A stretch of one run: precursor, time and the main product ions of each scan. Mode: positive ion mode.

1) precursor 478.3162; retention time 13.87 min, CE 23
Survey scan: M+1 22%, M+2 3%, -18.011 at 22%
228.9649 100
415.1430 68
106.9118 58
304.2184 57
286.1463 55
105.1261 54
172.8901 53
406.0474 52
80.1019 48
164.0090 43

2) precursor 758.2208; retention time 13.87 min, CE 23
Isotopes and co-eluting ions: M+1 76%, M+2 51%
184.0733 100
299.0616 18
431.0862 17
505.1060 13
281.0515 10
357.0684 8
301.0598 8
283.0483 8
300.0630 7
355.0694 7

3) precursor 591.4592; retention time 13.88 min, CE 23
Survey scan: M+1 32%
591.4584 100

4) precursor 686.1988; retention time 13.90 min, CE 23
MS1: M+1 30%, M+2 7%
431.0867 100
429.0884 33
357.0669 32
355.0702 32
430.0893 30
361.0255 29
359.0288 20
360.0282 15
221.0846 14
239.0945 13

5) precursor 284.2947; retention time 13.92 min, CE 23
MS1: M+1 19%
284.2946 100
202.0777 1

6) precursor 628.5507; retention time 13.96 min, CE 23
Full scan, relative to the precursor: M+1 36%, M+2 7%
228.9642 100
104.6160 67
331.5283 63
180.2446 61
534.1385 61
93.0454 54

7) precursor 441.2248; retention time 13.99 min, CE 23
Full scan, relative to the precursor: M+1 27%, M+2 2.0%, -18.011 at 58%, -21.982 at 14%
441.2244 100
441.2980 6
441.1913 4

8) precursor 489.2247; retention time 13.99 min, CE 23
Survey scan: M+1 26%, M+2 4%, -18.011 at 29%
489.2252 100
433.2523 2
377.1890 2
228.9646 1
394.1361 1
111.0762 1
70.9866 1
101.0639 1
167.9016 1
242.8478 1

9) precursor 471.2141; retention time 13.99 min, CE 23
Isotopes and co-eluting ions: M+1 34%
471.2143 100
237.1333 5
405.3211 4
71.0829 2
171.9535 2
196.9190 2
82.1142 2
452.3977 2
212.0745 2
198.0754 2

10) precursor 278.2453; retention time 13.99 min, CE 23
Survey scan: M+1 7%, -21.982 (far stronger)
278.2453 100
109.1135 11
175.8043 9

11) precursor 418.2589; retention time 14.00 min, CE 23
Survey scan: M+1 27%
228.9635 100
119.0855 41
370.6967 40
145.9800 38
153.1638 37
71.9987 36
164.2083 36
256.3230 35
164.0669 35
97.9934 34

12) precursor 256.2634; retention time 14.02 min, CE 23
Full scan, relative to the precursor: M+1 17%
256.2631 100

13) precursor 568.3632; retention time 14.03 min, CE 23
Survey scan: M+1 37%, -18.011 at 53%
483.2716 100
202.0894 37
403.8632 23
131.9392 21
228.9706 19
212.8905 19
271.1010 19
312.7997 18

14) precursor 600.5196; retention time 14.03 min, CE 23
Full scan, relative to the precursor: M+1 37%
228.9725 100
323.2490 56
405.8943 55
326.2801 51
203.0709 50
133.0861 47
257.7850 46
117.1334 45

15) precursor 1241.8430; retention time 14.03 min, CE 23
355.0698 100
299.0619 49
429.0886 44
221.0847 38
356.0709 37
281.0516 29
239.0953 26
202.0893 21
225.0436 20
371.1004 19

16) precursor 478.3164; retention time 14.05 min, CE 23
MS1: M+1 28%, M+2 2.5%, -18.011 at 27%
104.6863 100
281.7597 93
51.5696 92
138.2547 86
59.9651 86
137.5583 85
63.3530 84
156.8649 82
78.8048 81
100.1811 78

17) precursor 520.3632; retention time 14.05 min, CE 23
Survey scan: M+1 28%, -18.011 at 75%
228.9649 100
169.3960 95
84.0973 92
248.6811 89
292.5311 89
105.9996 86
75.6752 85
83.2675 83
71.8573 81

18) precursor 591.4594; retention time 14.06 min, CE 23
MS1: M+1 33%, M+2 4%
591.4584 100
228.9686 1

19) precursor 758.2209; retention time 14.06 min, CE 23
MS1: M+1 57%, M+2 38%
299.0616 100
429.0883 58
355.0701 47
415.0366 46
503.1074 43
359.0285 37
281.0504 32
221.0851 22
239.0955 19
341.0185 13

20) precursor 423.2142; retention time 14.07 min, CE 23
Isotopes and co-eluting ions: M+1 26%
423.2139 100
228.9663 2
89.0598 2
133.0859 1
133.0192 1
178.8780 1

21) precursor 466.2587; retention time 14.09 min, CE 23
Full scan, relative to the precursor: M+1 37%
381.1663 100
62.0860 51
245.2493 49
348.1467 46
339.0479 46

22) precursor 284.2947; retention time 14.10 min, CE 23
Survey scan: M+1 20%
284.2944 100

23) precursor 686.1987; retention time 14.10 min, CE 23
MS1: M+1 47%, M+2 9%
431.0864 100
429.0886 50
357.0675 42
430.0886 34
355.0700 34
361.0269 23
356.0706 20
239.0949 14
686.2014 12
221.0840 12

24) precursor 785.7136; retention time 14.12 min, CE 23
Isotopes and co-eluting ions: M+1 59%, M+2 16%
785.7134 100
417.3703 22
184.0735 7
228.9675 2
202.0895 1
369.3495 1
577.8987 1
162.1078 1
269.2300 1
318.2541 1

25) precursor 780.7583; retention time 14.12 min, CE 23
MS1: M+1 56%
184.0739 100
318.0808 37
752.2557 35
768.2630 34
481.8228 32
133.1266 31
701.0136 29

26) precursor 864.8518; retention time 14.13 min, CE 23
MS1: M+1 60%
102.1278 100
565.5193 100
228.9598 82
577.5182 74
537.3230 58
535.6100 52
550.9260 51
311.7593 47
194.0880 46
179.0880 45

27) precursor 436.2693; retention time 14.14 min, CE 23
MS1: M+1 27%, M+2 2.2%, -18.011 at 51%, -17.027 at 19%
228.9658 100
59.0782 43
432.0161 40

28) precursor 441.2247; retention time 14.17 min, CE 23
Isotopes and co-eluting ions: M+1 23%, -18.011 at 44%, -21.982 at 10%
441.2244 100
441.2979 6
441.1911 4

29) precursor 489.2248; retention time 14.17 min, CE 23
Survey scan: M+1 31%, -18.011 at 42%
489.2254 100
377.1886 1
433.2501 1
400.9845 1
228.9628 1
228.9749 1
201.0699 1
55.9847 1
110.0979 1
348.8061 1

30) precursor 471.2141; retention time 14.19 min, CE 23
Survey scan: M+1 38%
471.2144 100
202.0782 9
405.3213 4
237.1330 4
219.1230 3
274.9650 2
212.1431 2
217.9332 2
62.9815 2
220.8325 2

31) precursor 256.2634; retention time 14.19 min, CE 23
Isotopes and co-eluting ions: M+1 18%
256.2633 100

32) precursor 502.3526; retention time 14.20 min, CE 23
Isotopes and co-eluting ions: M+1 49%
202.0778 100
299.0617 37
415.0357 37
228.9681 26
149.0448 25
281.0512 23
478.3983 19
61.9949 17
118.0677 17

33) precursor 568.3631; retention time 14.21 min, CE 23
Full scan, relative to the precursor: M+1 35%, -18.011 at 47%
483.2724 100
202.0777 65
342.7127 13

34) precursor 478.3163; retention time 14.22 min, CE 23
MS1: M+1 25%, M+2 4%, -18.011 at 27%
200.1730 100
378.2552 97
330.9756 85
90.0540 83
90.9766 83
421.1584 82
382.3543 80
62.9904 79
295.3091 77

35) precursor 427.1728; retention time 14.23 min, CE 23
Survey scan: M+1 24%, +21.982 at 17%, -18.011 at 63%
427.1725 100
155.1432 3
81.0700 3
57.0699 2
156.1463 2
272.8439 2
229.1516 2
94.0327 2
414.4364 2
316.8568 2

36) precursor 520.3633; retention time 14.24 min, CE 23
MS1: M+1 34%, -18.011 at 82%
345.9678 100
392.4543 94
78.9788 90
411.3434 88
326.3620 86
164.8517 84
298.3137 82
320.6615 80
310.2866 78
259.8929 77

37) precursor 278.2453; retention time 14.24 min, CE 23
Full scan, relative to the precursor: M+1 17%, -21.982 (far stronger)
278.2455 100
55.9520 13
209.1861 11
267.8459 11
240.7690 10
179.1255 10

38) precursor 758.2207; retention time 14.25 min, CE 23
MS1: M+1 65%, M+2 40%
299.0619 100
355.0698 59
503.1070 58
429.0885 50
281.0511 39
359.0291 38
415.0368 33
221.0850 20
239.0951 15
341.0185 15

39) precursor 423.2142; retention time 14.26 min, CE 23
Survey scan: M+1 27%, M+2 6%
423.2137 100
228.9668 1
133.0857 1
58.0311 1
67.9228 1
155.0464 1
172.8309 1

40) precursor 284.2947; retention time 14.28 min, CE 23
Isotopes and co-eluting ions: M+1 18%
284.2945 100

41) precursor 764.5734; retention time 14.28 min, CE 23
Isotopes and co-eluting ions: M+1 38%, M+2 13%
102.1276 100
663.4548 29
607.3886 17
228.9665 9
202.0896 6
85.1012 5
593.9361 4
225.7992 4
130.9545 4
558.5425 4

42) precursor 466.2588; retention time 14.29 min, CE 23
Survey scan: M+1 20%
408.6734 100
270.8648 97
134.8603 96
93.9934 88

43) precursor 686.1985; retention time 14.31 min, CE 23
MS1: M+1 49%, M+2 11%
431.0870 100
429.0886 37
430.0897 31
355.0692 31
357.0677 31
361.0271 28
359.0287 20
356.0704 16
360.0312 15
228.9688 12

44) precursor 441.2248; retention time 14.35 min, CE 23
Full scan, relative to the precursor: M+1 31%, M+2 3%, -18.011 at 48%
441.2242 100
441.2973 5
441.1909 4

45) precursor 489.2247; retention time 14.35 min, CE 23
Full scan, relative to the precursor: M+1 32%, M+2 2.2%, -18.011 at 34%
489.2248 100
433.2493 2
377.1873 1
202.0896 1
228.9587 1
324.2688 1
478.3281 1

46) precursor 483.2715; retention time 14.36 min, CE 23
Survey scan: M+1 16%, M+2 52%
399.1765 100
107.9667 32
467.3554 17
133.0860 17
56.0740 10

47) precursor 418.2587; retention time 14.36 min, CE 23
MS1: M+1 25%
418.2578 100
228.9627 90
127.1507 80
293.2141 80
276.8563 79
52.0570 75
110.0019 73
217.7561 73
340.0316 72
55.9783 70

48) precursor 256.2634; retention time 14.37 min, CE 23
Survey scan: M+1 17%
256.2632 100

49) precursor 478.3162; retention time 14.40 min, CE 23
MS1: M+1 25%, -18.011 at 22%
228.9671 100
188.9133 52
121.0551 52
65.9058 51
269.0839 51
103.0464 50
335.0390 50

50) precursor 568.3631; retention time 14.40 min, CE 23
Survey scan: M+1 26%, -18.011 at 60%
483.2735 100
67.6180 19
229.3741 19
152.6914 18
84.6054 17

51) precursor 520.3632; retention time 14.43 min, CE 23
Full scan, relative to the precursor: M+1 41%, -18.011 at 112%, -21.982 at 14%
228.9665 100
178.0761 38
217.9603 37
112.1077 34
364.9630 33
102.0068 33
81.8823 31

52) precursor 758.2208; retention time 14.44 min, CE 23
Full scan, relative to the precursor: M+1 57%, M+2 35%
299.0616 100
429.0883 62
503.1061 60
355.0699 53
281.0512 45
415.0377 41
359.0281 38
202.0777 28
239.0951 20
221.0850 18

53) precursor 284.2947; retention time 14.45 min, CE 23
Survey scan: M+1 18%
284.2946 100

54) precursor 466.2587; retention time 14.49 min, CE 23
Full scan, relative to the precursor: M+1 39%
288.2690 100
111.9281 91
399.9071 89
196.9048 88
289.8805 88
412.1855 81

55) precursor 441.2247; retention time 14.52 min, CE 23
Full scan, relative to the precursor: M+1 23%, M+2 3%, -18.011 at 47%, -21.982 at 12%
441.2244 100
441.1909 5
441.2978 4

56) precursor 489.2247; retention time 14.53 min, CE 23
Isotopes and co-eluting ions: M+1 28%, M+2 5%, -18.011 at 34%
489.2251 100
433.2512 2
377.1879 1
228.9638 1
336.9932 1
205.1368 1
343.7547 1
210.1772 1

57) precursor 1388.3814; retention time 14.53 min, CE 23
355.0704 100
221.0843 72
429.0894 66
299.0623 39
356.0703 39
281.0510 30
225.0432 27
371.1020 26
359.0281 25
223.0641 24

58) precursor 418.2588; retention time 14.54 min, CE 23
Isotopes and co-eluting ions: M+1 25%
90.9920 100
296.2430 86
278.8871 84
227.0273 78
305.9554 77
173.8308 75
103.0582 72

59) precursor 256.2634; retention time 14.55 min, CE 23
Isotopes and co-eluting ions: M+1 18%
256.2630 100

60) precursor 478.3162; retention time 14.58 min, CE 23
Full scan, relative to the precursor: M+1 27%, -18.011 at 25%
238.0119 100
404.4555 85
159.9488 83
246.0123 82
104.8545 81

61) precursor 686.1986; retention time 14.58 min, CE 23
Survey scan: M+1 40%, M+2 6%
431.0865 100
429.0880 42
430.0893 40
357.0687 31
355.0704 29
361.0256 26
356.0703 22
359.0285 16
239.0949 16
221.0847 14

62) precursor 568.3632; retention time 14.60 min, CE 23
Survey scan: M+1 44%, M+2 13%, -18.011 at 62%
483.2724 100
228.9623 42
100.1324 28
545.0641 25
304.0337 24
88.0816 23

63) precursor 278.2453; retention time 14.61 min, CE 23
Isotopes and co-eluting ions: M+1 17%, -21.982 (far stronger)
278.2450 100
239.7894 17
161.1905 16
213.7685 15
103.0833 14
87.8865 14
68.0952 13

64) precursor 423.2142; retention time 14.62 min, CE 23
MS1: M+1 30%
423.2140 100
133.0860 1
293.8980 1
323.8542 1
55.9726 1
309.8309 1
366.1345 1

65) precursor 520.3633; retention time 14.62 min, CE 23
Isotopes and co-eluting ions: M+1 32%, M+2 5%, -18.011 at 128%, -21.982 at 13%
228.9623 100
337.2886 86
176.2205 85
270.0760 85
89.9776 82
471.6807 74

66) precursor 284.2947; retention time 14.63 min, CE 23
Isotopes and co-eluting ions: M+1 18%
284.2944 100

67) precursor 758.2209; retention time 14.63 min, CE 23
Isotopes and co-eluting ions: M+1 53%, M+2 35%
299.0615 100
429.0887 71
503.1074 59
415.0359 44
281.0511 42
355.0700 41
359.0279 36
221.0846 19
239.0953 16
341.0182 13

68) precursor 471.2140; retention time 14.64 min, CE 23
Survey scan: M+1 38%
471.2138 100
237.1334 6
405.3208 4
219.1229 3
205.0561 2
218.2441 2
169.0354 2
344.6814 2
354.0587 2
97.9479 2

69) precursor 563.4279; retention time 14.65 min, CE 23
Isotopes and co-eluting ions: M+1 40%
563.4276 100
228.9682 1

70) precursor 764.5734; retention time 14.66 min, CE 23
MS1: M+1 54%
102.1276 100
663.4523 18
607.3922 9
551.3259 6
85.1012 4
467.3731 4
242.0411 3
418.4458 3
87.0085 3
143.8405 3

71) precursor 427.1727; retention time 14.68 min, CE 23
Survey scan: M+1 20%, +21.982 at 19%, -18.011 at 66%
427.1725 100
81.0698 3
57.0700 3
58.9165 2

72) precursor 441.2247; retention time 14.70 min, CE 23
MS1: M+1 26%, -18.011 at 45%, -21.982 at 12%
441.2247 100
202.0777 2

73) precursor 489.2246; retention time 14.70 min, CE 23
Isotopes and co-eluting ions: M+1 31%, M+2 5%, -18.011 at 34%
489.2255 100
202.0777 3
433.2497 2
377.1884 1
228.9597 1
228.9718 1
402.0876 1
188.9410 1

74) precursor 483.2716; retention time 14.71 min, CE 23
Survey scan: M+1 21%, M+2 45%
399.1787 100
202.0777 90
107.9668 48
467.3579 35
228.9713 19
133.0860 15
203.0809 13
77.0015 13
61.9274 12
216.2613 11

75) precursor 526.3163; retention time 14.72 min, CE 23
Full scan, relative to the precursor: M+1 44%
441.2242 100
202.0777 59
327.2020 20
133.0864 13
116.9435 10
422.4471 9
381.0882 9

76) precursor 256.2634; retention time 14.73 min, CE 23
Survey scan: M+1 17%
256.2634 100

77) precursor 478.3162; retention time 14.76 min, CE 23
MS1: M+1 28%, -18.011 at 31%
121.3505 100
64.2049 98
331.1973 98
302.4209 91
67.6537 87
145.6840 87
75.1402 85
103.9949 85
79.5573 82
97.3824 81

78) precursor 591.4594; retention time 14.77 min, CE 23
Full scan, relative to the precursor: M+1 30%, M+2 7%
591.4586 100
294.1381 1

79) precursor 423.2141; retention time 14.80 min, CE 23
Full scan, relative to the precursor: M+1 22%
423.2139 100
89.0597 1
337.9769 1
381.6700 1
407.2365 1
228.9638 1
80.0044 1
226.2324 1
378.6519 1
131.0722 1

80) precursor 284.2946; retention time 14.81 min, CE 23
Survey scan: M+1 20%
284.2945 100

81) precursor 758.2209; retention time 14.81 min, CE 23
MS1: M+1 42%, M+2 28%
299.0617 100
429.0888 76
503.1066 66
355.0692 55
281.0508 50
359.0293 40
415.0374 37
221.0842 34
341.0190 17
239.0955 17

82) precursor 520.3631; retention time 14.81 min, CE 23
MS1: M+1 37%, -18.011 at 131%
228.9622 100
108.0452 62
442.2799 62
69.9786 61
326.3317 60
243.2238 60
234.8326 56
230.2151 55
248.1307 55
386.0578 54

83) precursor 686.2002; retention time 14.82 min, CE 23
431.0867 100
429.0888 61
430.0880 38
357.0692 37
355.0702 32
361.0269 26
356.0712 23
686.2006 22
359.0286 21
221.0845 16

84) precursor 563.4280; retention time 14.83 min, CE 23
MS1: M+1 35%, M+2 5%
563.4273 100
228.9656 1

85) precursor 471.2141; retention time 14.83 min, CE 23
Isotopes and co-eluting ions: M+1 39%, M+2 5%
471.2140 100
237.1332 4
405.3220 3
349.8506 2
219.1243 2
208.7568 2
158.0331 2
167.8494 2

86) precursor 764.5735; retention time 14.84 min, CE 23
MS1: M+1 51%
102.1277 100
663.4536 27
607.3914 12
551.3270 5
467.3746 4
176.1693 3
101.1160 3
92.9196 3
112.9546 3

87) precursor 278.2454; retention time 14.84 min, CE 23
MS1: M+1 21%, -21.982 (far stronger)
278.2458 100
188.1716 13
132.0121 13

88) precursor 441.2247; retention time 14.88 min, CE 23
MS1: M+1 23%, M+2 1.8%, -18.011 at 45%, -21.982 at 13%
441.2243 100
441.2979 4

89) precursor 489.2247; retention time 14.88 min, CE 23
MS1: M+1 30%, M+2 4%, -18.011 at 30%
489.2250 100
433.2513 1
377.1873 1
336.9263 1
228.9663 1
378.1808 1

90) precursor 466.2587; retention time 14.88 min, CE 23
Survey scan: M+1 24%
222.0681 100
425.3565 92
182.1527 83
228.9684 78

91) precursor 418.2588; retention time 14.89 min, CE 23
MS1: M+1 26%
228.9639 100
98.9931 66
91.0441 65
316.3597 63
231.9722 61
131.0814 57

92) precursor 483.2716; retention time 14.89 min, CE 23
399.1779 100
107.9668 37
467.3601 22
133.0862 13
228.9622 11
56.0167 10
87.1056 9

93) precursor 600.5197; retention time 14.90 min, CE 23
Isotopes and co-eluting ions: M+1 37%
228.9639 100
355.4403 55
237.2701 47

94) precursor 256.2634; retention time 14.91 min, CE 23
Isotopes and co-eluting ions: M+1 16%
256.2632 100

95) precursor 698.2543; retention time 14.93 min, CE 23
509.4560 100
295.1037 54
537.4874 46
102.1280 34
164.8982 34
639.2533 32

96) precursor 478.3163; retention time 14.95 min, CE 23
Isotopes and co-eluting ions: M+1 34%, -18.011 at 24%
228.9634 100
57.9297 97
332.1309 90
317.1992 86
204.2206 75
243.1117 72
91.9510 69
316.8433 66

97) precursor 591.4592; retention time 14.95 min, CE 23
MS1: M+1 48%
591.4588 100
228.9643 1

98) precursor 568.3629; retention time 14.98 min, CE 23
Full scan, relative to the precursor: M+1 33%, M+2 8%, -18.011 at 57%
483.2716 100
202.0780 87
228.9651 33
283.0006 19
203.0807 18
158.8219 18
93.8995 17
453.3057 16
116.9845 16

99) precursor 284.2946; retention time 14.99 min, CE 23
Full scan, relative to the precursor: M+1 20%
284.2946 100

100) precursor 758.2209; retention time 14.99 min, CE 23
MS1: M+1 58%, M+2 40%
299.0618 100
429.0891 70
503.1076 59
355.0702 54
415.0362 45
281.0513 39
359.0287 31
202.0778 25
149.0450 25
341.0180 21

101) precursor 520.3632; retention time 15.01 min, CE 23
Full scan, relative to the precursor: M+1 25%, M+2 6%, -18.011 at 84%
228.9637 100
251.0655 75
73.9249 71
146.9217 64

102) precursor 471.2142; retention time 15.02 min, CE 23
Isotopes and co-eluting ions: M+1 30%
471.2141 100
405.3215 5
237.1338 3
219.1231 2
190.9797 2
151.0467 2
181.0140 1
251.9545 1
323.0548 1
440.8884 1

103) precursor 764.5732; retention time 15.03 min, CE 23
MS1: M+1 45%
102.1277 100
663.4528 25
607.3901 15
228.9605 6
85.1011 5
551.3275 4
86.9154 3
115.9916 3
560.1306 3
205.8074 3

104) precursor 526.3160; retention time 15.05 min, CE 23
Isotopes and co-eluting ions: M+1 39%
441.2252 100
89.0598 19
327.2021 15
107.9670 13
275.8700 11
264.8426 11
124.0288 10
383.6998 10
98.0976 9

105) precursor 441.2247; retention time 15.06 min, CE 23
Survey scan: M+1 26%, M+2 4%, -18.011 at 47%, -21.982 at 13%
441.2242 100
441.2978 5

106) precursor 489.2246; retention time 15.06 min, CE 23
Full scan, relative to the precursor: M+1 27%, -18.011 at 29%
489.2249 100
433.2509 1
377.1860 1
211.8325 1
59.9715 1
418.9957 1
82.1036 1
85.8892 1
400.9857 1
228.9663 1

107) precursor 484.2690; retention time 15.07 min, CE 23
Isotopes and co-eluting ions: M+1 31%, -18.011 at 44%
484.2745 100
399.1782 25
467.3570 9
107.9668 9
202.0661 6
133.0857 4
188.1322 3
262.1028 3
397.1915 3
63.9385 3

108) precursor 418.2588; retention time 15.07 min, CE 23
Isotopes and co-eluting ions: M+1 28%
202.0896 100
418.2590 65
228.9611 65
284.0191 59
214.9227 50
339.8766 47
264.7718 46
123.1053 42

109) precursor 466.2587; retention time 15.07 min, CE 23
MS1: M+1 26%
381.1648 100
107.9668 82
86.0441 74
233.2562 73
50.0604 73
332.7893 70

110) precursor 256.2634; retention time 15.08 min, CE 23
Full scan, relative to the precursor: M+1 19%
256.2632 100
256.1862 1

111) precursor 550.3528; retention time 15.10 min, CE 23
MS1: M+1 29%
453.2783 100
83.9189 95
203.1582 91
115.9634 82

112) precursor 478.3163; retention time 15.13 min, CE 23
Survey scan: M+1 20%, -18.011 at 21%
228.9633 100
161.8399 94
148.8743 87
56.0184 85
138.9646 83
416.8831 77

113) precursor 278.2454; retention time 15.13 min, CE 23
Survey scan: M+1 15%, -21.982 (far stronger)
278.2452 100
268.9048 13

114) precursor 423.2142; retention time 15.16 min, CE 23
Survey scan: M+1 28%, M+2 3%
423.2140 100
133.0861 1
62.9974 1
379.0061 1
214.0010 1
404.2164 1

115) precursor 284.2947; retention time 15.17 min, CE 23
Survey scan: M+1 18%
284.2945 100

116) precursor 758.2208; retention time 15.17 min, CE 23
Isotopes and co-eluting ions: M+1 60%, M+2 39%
299.0619 100
503.1063 65
429.0884 65
281.0509 49
355.0697 45
415.0360 38
359.0277 37
239.0944 20
149.0448 15
221.0849 14

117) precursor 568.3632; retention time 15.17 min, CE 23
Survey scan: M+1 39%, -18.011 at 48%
483.2722 100
527.2638 16
136.9645 15
475.5428 15
169.9379 14

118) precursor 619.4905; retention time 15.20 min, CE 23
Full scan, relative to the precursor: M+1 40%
619.4894 100
209.2370 1

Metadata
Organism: Homo sapiens
MS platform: Thermo Orbitrap Exploris 240
Run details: material: cultured fibroblast cells; strain: HFF-hTERT fibroblasts; treatment: mock infection; time: 48 hours post infection; sample source: Primary human fibroblast cells (HFF)
Data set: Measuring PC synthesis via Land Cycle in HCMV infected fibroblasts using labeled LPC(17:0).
